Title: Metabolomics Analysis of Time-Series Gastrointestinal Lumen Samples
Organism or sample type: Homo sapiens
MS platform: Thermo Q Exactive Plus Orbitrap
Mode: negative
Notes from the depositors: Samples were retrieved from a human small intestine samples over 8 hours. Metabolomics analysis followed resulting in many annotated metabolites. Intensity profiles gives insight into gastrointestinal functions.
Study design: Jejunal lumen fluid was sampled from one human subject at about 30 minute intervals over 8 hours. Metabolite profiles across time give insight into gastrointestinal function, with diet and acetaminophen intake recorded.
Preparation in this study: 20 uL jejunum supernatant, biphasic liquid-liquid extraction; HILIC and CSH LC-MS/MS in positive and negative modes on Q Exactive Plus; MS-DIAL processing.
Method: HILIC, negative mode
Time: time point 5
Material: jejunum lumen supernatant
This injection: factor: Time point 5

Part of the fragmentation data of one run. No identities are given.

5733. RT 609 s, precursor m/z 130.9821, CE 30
[59.5490, 999]
[80.9333, 898]
[83.4938, 858]

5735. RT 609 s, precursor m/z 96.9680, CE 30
[78.9575, 999]
[79.9557, 114]

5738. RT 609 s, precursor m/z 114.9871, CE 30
[71.0122, 120]
[102.9871, 999]

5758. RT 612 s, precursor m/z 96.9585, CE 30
[78.9575, 544]
[79.9557, 51]
[96.9585, 999]

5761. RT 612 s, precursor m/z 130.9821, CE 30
[65.7898, 799]
[68.9261, 765]
[86.6578, 999]
[93.0488, 790]
[106.6896, 889]
[124.4603, 765]

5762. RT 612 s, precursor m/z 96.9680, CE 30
[78.9575, 999]
[79.9559, 97]

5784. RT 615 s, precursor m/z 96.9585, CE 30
[78.9575, 641]
[79.9557, 55]
[96.9585, 999]

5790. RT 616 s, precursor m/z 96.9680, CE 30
[78.9575, 999]
[79.9556, 80]

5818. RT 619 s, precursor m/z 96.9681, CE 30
[78.9575, 999]

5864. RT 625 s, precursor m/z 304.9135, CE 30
[421.8929, 814]
[694.0988, 661]
[898.7047, 794]
[2152.6777, 794]
[4422.2876, 999]

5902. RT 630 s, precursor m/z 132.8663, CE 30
[71.0123, 739]
[72.9917, 137]
[89.0228, 89]
[115.0021, 999]
[132.8662, 676]

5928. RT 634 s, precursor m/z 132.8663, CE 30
[71.0123, 613]
[72.9916, 146]
[89.0226, 87]
[115.0021, 999]
[132.8663, 688]
